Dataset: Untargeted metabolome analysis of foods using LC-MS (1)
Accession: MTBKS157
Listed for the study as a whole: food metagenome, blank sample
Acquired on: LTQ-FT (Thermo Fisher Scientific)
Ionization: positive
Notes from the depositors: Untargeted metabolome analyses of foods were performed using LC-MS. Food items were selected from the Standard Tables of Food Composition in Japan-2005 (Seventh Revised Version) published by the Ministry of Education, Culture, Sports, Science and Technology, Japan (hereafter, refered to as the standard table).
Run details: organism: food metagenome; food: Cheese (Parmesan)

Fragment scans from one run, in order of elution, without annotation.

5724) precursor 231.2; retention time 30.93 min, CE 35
strong (>30%): 185.1 85.9 213.0
medium (5-30%): 132.1 72.1 118.0 202.8

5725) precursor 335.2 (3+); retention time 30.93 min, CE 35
strong (>30%): 324.0 437.0 428.5
medium (5-30%): 320.1 314.4 291.8 308.8 286.0
weak (<5%): 132.1 317.8

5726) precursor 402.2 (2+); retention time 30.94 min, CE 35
strong (>30%): 393.3 384.3
medium (5-30%): 360.3 321.3
weak (<5%): 375.3

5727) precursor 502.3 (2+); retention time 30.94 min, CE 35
strong (>30%): 493.9 438.4 875.6 357.3 494.5 747.4 629.4 647.6
medium (5-30%): 437.5 876.7

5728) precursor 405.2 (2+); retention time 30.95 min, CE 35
strong (>30%): 566.4 244.1
medium (5-30%): 396.5 548.3 567.5 663.4 387.3 332.1
weak (<5%): 147.0 382.5

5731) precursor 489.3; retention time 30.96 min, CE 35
strong (>30%): 247.1 342.1 324.1
medium (5-30%): 471.3 243.0 148.1 453.2 296.2 470.6 297.3

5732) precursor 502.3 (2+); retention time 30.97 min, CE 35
strong (>30%): 494.1 875.6 438.3
medium (5-30%): 437.0 747.5 357.3 647.5 438.9 876.6 485.1

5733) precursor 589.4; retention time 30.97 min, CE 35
strong (>30%): 476.4
medium (5-30%): 458.3 271.2 571.5 459.4 572.6 372.2 374.2
weak (<5%): 477.4 518.5

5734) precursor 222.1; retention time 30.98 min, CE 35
strong (>30%): 176.1

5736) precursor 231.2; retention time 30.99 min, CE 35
strong (>30%): 85.9 185.0 213.0
medium (5-30%): 118.0 72.0 132.1
weak (<5%): 202.7 117.1

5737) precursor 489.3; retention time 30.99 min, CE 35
strong (>30%): 247.1 342.1 324.1 243.0 471.1
medium (5-30%): 148.0 296.2 453.2 229.2 261.0

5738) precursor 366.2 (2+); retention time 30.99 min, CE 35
strong (>30%): 357.2 348.5
medium (5-30%): 582.5
weak (<5%): 334.2 564.5 132.0 474.2 565.4 375.3 240.1

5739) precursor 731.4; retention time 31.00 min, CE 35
strong (>30%): 713.4
medium (5-30%): 582.4 600.3 547.4 714.6 696.5 565.3 471.2 695.3 583.4

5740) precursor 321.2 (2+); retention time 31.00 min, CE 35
strong (>30%): 312.8
medium (5-30%): 263.2 379.4 362.3 298.3
weak (<5%): 513.4 494.4 361.3 289.8 304.2

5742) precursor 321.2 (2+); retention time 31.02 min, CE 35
strong (>30%): 312.8
medium (5-30%): 379.3 263.1 298.4 362.4
weak (<5%): 513.3 494.4 289.7 361.3

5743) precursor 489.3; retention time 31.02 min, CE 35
strong (>30%): 247.2 342.1 324.1 471.3
medium (5-30%): 243.0 148.0 296.2 229.1 215.2 225.2

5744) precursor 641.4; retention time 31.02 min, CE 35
strong (>30%): 379.3 361.3 382.2
medium (5-30%): 400.4 364.4 235.1 623.4 362.4 263.0 221.2

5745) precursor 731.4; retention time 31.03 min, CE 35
strong (>30%): 713.4
medium (5-30%): 582.4 600.3 564.4 565.4 583.5 695.6 714.4 547.5 357.2

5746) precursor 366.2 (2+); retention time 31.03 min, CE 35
strong (>30%): 357.3
medium (5-30%): 348.4 582.4
weak (<5%): 339.4 357.9 334.3 474.4

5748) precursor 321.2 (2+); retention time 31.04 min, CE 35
strong (>30%): 312.8
medium (5-30%): 379.3 263.1 361.4
weak (<5%): 362.3 298.4 513.3 289.8 494.4

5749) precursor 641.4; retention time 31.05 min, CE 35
strong (>30%): 379.4 361.3 382.2
medium (5-30%): 400.2 364.3 623.4 362.4 221.2 513.3 343.3

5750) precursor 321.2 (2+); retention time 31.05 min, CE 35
strong (>30%): 312.9
medium (5-30%): 263.1 379.3 380.4 298.3
weak (<5%): 362.3 264.2 361.3 289.9 494.4

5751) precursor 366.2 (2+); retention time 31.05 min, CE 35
strong (>30%): 357.2
medium (5-30%): 348.7 348.1 582.3
weak (<5%): 334.2 339.6 240.2 474.5

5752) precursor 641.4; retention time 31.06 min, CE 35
strong (>30%): 379.4 380.4 362.5 382.4 235.0 400.3
medium (5-30%): 361.5 364.4 383.3 624.6

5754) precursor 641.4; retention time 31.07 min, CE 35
strong (>30%): 379.3 361.3 382.3
medium (5-30%): 364.2 400.3 362.3 343.2 221.2 513.3 263.2

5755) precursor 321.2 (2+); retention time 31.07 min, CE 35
strong (>30%): 312.9
medium (5-30%): 379.3 263.1 380.4 298.5 362.3
weak (<5%): 264.3 494.4 361.5 513.3

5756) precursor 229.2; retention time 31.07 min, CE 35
strong (>30%): 115.9
medium (5-30%): 70.0
weak (<5%): 85.9 183.1 211.1

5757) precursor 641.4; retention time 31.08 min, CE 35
strong (>30%): 379.3 380.3 361.3
medium (5-30%): 382.3 362.3 400.3 401.4 383.3 364.3 365.3

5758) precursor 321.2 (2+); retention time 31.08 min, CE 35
strong (>30%): 313.3
medium (5-30%): 263.2 380.3 264.2 379.3
weak (<5%): 362.4 290.3 363.3 298.7 514.4

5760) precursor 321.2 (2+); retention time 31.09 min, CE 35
strong (>30%): 312.9
medium (5-30%): 263.1 379.3 298.4 362.3 380.3
weak (<5%): 264.2 513.3 494.4 313.7

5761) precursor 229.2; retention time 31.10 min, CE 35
strong (>30%): 115.9
weak (<5%): 70.0 211.1 86.0 183.2

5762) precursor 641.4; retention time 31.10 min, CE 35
strong (>30%): 379.3 380.2 361.3
medium (5-30%): 382.3 400.2 362.3 383.2 364.3 401.4 365.3

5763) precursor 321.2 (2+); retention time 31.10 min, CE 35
strong (>30%): 313.3
medium (5-30%): 263.2 380.3 379.4 264.2 298.9
weak (<5%): 362.3 495.4 363.4 290.2

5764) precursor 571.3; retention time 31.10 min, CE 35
strong (>30%): 230.2
medium (5-30%): 553.2 329.2
weak (<5%): 213.1 342.4 554.4

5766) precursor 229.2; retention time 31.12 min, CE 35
strong (>30%): 116.0
medium (5-30%): 70.0
weak (<5%): 211.1 86.0

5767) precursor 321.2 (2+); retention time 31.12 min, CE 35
strong (>30%): 313.3
medium (5-30%): 263.2 380.3 379.3 264.1
weak (<5%): 298.8 363.3 362.3 290.2 514.3

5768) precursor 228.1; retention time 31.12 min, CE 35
strong (>30%): 211.1 199.1
medium (5-30%): 210.3 182.1 181.0 127.1 187.0
weak (<5%): 213.0 184.2 110.2

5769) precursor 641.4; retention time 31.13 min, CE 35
strong (>30%): 380.3 379.3 362.3 383.3 381.4
medium (5-30%): 401.3 361.4 363.4 382.3 364.3

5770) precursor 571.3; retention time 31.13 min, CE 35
strong (>30%): 230.2
medium (5-30%): 553.2 329.3 213.2
weak (<5%): 554.3 552.2 513.7 342.2

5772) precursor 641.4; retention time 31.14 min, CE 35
strong (>30%): 380.3 379.5 362.3 383.3
medium (5-30%): 381.3 401.3 361.3 364.4 382.2 363.4

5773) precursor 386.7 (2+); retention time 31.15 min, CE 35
strong (>30%): 378.1 368.3 641.5 321.2
medium (5-30%): 364.1 545.4 642.4 312.5 369.5 378.8

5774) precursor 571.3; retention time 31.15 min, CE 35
strong (>30%): 230.2
medium (5-30%): 553.2 329.2
weak (<5%): 213.2 555.7 439.5 527.3 231.2

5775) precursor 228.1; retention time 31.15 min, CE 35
strong (>30%): 211.1 199.2
medium (5-30%): 210.5 209.7 200.1 187.0 157.1 168.0 172.0
weak (<5%): 116.1

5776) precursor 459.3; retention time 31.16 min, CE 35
strong (>30%): 229.2 441.1
medium (5-30%): 449.5 438.7 450.7 413.2 230.0 242.3 365.2 321.9

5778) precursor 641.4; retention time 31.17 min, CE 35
strong (>30%): 380.3 379.3 381.4 362.3
medium (5-30%): 384.3 383.2 625.5 365.2 366.3 363.4

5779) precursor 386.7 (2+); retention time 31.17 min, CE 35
strong (>30%): 378.1 641.4 368.2 321.3
medium (5-30%): 642.5 364.0 312.5 545.4 659.4 369.1

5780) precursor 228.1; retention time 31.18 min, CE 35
strong (>30%): 199.1 211.2 210.1
medium (5-30%): 196.3 200.0 183.8 129.3 204.7 186.1 95.0

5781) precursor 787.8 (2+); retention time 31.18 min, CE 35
strong (>30%): 1283.5 1121.5
medium (5-30%): 830.6 329.1 1265.8 627.5 1167.4 454.1 642.5 1101.8

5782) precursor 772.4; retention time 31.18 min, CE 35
strong (>30%): 659.5 755.5
medium (5-30%): 641.4 737.5 624.5 754.7 642.5 528.4 513.5 496.4

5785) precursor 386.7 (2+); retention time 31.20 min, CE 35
strong (>30%): 378.1 641.4 368.3 321.3
medium (5-30%): 545.4 642.4 369.4 312.5 364.0 659.5

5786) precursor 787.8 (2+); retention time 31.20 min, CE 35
strong (>30%): 1283.6 642.2
medium (5-30%): 1121.3 292.1 745.2 642.9 992.4 640.3 633.4 602.6

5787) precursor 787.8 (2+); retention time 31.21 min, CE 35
strong (>30%): 1283.5 1121.5 992.4
medium (5-30%): 830.3 274.2 627.4 292.0 642.2 948.3 561.2

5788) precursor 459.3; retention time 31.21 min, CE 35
strong (>30%): 229.1 452.0 450.6 369.2 436.0 447.0 226.3 386.9
medium (5-30%): 244.2 432.9

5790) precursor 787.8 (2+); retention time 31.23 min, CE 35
strong (>30%): 1283.5 830.5 1121.3
medium (5-30%): 1340.3 633.2 656.6 255.8 966.4 627.3 957.6

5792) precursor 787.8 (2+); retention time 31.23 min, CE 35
strong (>30%): 1121.5 1283.5 830.5
medium (5-30%): 992.5 274.1 642.2 291.9 627.3 1284.3 454.1

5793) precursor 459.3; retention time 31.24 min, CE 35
strong (>30%): 229.1 450.9 443.4 247.0 374.0 345.3
medium (5-30%): 309.3 359.3 217.1 437.1

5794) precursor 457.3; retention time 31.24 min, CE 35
strong (>30%): 448.2 229.1
medium (5-30%): 393.0 449.0 439.5 244.2 410.5
weak (<5%): 226.2 400.6 450.0

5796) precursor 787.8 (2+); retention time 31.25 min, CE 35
strong (>30%): 1121.5 1283.6
medium (5-30%): 992.5 830.5 642.2 274.2 292.2 561.3 627.6 770.2

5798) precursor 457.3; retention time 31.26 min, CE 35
strong (>30%): 229.2 448.1
medium (5-30%): 392.9 439.2 448.9 226.2 373.1
weak (<5%): 340.3 351.1 231.2

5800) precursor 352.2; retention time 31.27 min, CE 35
strong (>30%): 277.1
medium (5-30%): 249.2
weak (<5%): 334.2

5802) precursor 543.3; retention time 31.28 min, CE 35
strong (>30%): 373.2
weak (<5%): 525.4 226.1 396.3 244.2

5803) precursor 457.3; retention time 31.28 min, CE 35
strong (>30%): 448.2 229.1 449.2
medium (5-30%): 393.0 439.1 435.4 244.2 385.0 393.9
weak (<5%): 303.6

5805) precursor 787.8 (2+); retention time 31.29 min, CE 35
strong (>30%): 1284.5 1122.5 1121.5 1283.6 274.0
medium (5-30%): 292.0 642.7 831.5 830.5 993.4

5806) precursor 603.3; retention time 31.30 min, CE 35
strong (>30%): 343.2 475.3 585.5 472.3
medium (5-30%): 490.2 586.5 325.3 245.0 376.2 454.4

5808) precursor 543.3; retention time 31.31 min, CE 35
strong (>30%): 373.2
weak (<5%): 396.3 226.2 525.3

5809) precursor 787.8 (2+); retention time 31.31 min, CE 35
strong (>30%): 1284.5 1122.6 1283.5 1121.5 993.4
medium (5-30%): 292.1 642.8 830.6 274.1 831.4

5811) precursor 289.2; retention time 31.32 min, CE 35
strong (>30%): 175.0 271.2 229.1 230.2
medium (5-30%): 255.2 272.2 158.1 115.9 254.3 115.0

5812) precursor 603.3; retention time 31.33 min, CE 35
strong (>30%): 343.3 475.2 472.4 585.5 586.5
medium (5-30%): 470.3 245.2 454.4 490.3 567.3

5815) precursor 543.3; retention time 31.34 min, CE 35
strong (>30%): 373.2
weak (<5%): 226.1 525.3

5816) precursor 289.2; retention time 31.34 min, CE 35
strong (>30%): 175.1 229.1 271.2 230.2
medium (5-30%): 255.1 272.2 158.1 115.9 115.0
weak (<5%): 114.0

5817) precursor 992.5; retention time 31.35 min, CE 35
strong (>30%): 627.4 830.5
medium (5-30%): 411.3
weak (<5%): 393.3 609.5 366.2 318.4 776.5 753.4

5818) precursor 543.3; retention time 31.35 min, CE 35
strong (>30%): 373.2 374.3
weak (<5%): 226.1 526.2 525.1

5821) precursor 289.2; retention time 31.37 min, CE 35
strong (>30%): 175.0 229.1 271.1 230.2
medium (5-30%): 255.2 272.2 158.0 115.0 254.2 116.1

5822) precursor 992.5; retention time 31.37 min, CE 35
strong (>30%): 627.5 830.4
medium (5-30%): 411.3
weak (<5%): 393.1 609.3 294.5

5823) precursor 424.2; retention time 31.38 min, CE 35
strong (>30%): 277.0
medium (5-30%): 249.2
weak (<5%): 406.4

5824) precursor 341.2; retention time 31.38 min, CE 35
strong (>30%): 156.0 323.2
medium (5-30%): 109.9 305.2 279.3
weak (<5%): 332.3 335.4 295.4 251.3 269.1

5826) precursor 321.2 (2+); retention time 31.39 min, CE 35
strong (>30%): 312.7
medium (5-30%): 379.3 263.2 313.3 298.3 362.3 361.3
weak (<5%): 494.4 289.7 513.4

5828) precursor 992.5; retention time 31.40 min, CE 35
strong (>30%): 627.5 830.3
weak (<5%): 609.5 411.3 300.2 974.6 735.5

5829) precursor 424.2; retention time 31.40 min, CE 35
strong (>30%): 277.1
medium (5-30%): 249.2 416.3
weak (<5%): 406.1

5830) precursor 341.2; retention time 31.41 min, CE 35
strong (>30%): 156.1 323.3
medium (5-30%): 305.3 110.1 279.2 332.9
weak (<5%): 321.1 235.9 244.0

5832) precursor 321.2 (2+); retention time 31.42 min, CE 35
strong (>30%): 312.8
medium (5-30%): 379.3 263.2 362.4
weak (<5%): 298.3 494.4 361.5 513.4 380.3 289.7

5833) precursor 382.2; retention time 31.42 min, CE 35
strong (>30%): 201.0
medium (5-30%): 173.1 182.1
weak (<5%): 373.7

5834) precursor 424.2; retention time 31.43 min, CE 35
strong (>30%): 277.1
medium (5-30%): 249.2 416.2
weak (<5%): 406.4 279.2 148.0

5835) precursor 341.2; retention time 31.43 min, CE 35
strong (>30%): 156.0 323.1
medium (5-30%): 110.0 305.2 279.2
weak (<5%): 295.2

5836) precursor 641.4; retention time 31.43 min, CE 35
strong (>30%): 379.3 361.3 382.2
medium (5-30%): 364.3 400.3 623.5 362.4 235.0 221.2 513.3

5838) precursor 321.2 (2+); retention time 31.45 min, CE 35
strong (>30%): 312.8
medium (5-30%): 379.3 263.2
weak (<5%): 298.3 513.3 494.4 361.3 380.4 362.3 289.8

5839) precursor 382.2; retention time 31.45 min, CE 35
strong (>30%): 201.1 173.0
weak (<5%): 364.2 182.1 164.9

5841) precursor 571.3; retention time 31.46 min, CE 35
strong (>30%): 230.1
medium (5-30%): 553.3 231.2 329.3 554.3 213.2
weak (<5%): 439.4 563.8 330.3

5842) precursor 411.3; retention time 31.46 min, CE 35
strong (>30%): 213.1
weak (<5%): 393.4

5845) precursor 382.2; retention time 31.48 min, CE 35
strong (>30%): 201.1 173.1
weak (<5%): 182.1 364.1

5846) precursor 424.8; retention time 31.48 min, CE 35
strong (>30%): 277.1 416.2
medium (5-30%): 279.1 416.9 249.1 334.3 278.2
weak (<5%): 407.4 406.5 392.3

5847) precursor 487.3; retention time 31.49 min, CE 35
strong (>30%): 229.1
medium (5-30%): 441.9 469.0 259.0
weak (<5%): 470.7 203.2 402.4 405.7 275.2 477.9

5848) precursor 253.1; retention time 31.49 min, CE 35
strong (>30%): 166.0 235.1 207.1
medium (5-30%): 237.6
weak (<5%): 245.0 163.1

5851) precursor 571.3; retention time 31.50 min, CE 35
strong (>30%): 230.2
medium (5-30%): 553.2 329.1
weak (<5%): 213.1

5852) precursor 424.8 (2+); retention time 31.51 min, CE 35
strong (>30%): 416.2 277.1 570.5
medium (5-30%): 417.0 279.1 720.5 249.1 552.6 334.3 553.5

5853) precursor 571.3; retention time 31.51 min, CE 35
strong (>30%): 230.2
medium (5-30%): 553.3 231.1 329.3 554.2 213.2
weak (<5%): 330.3 555.0 341.9

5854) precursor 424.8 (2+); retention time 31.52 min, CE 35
strong (>30%): 416.2 416.9
medium (5-30%): 279.1 570.4 720.4 278.1 571.5 334.5 553.6 407.3

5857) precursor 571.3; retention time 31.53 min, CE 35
strong (>30%): 230.1
medium (5-30%): 553.2 329.3 213.1
weak (<5%): 552.5

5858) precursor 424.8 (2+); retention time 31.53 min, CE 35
strong (>30%): 416.2 277.1
medium (5-30%): 279.1 570.4 416.9 720.4 249.1 552.5 334.4 553.5

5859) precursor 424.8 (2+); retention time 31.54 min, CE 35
strong (>30%): 416.3
medium (5-30%): 417.0 570.5 279.3 720.5 334.5 552.5 553.5 278.0 571.6
